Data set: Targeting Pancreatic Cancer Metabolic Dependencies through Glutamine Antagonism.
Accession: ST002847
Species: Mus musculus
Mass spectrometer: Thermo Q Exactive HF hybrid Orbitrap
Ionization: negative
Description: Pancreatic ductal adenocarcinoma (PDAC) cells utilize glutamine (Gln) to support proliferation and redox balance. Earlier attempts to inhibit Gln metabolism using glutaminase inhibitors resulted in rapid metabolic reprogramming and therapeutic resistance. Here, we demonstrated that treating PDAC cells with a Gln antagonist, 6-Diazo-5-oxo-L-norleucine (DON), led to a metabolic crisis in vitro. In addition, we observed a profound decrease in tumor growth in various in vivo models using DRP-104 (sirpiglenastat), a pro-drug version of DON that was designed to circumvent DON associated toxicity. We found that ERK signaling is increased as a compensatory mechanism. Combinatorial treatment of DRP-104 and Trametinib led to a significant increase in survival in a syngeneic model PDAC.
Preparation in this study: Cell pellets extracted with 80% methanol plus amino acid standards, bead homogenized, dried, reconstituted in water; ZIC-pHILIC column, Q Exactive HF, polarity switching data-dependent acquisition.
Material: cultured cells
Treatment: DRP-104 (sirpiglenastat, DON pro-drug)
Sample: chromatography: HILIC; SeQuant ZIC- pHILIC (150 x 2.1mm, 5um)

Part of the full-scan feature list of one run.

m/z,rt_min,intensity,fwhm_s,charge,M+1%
77.9975,0.05,3.7e4,6,-,-
132.0553,0.08,8.4e4,4,-,-
89.0083,0.10,1.6e5,12,-,-
99.0186,0.10,1.5e5,5,-,-
159.1017,0.12,1.8e5,5,-,-
137.0342,0.12,1.8e5,10,-,-
255.1603,0.12,1.7e5,14,-,-
113.0343,0.12,1.5e5,5,-,-
77.9758,0.12,1.5e5,7,-,-
267.2317,0.12,1.5e5,5,-,-
144.0651,0.12,1.5e5,5,-,-
135.0442,0.12,1.5e5,6,-,-
112.0390,0.12,1.4e5,7,-,-
145.0859,0.12,1.4e5,5,-,-
77.9979,0.12,1.4e5,7,-,-
199.1327,0.12,1.4e5,5,-,-
303.2316,0.12,1.3e5,7,-,-
121.8777,0.12,1.3e5,6,-,-
137.0229,0.12,1.2e5,7,-,-
124.0387,0.12,1.2e5,6,-,-
239.1387,0.12,1.2e5,7,-,-
126.0294,0.12,1.2e5,9,-,-
231.0050,0.12,1.1e5,7,-,-
295.2269,0.12,1.1e5,5,-,-
271.2270,0.12,1.1e5,5,-,-
102.0181,0.12,1.1e5,7,-,-
152.0703,0.12,1.1e5,5,-,-
213.1849,0.12,1.1e5,7,-,-
96.0076,0.12,1.1e5,9,-,-
130.0495,0.12,1.1e5,5,-,-
173.1167,0.12,1.0e5,7,-,-
121.8552,0.12,1.0e5,7,-,-
151.0385,0.12,1.0e5,14,-,-
192.1021,0.12,1.0e5,8,-,-
125.8987,0.12,1.0e5,9,-,-
139.0506,0.12,9.8e4,8,-,-
309.2783,0.12,9.8e4,5,-,-
213.1488,0.12,9.8e4,5,-,-
141.0659,0.12,9.7e4,7,-,-
126.0545,0.12,9.7e4,7,-,-
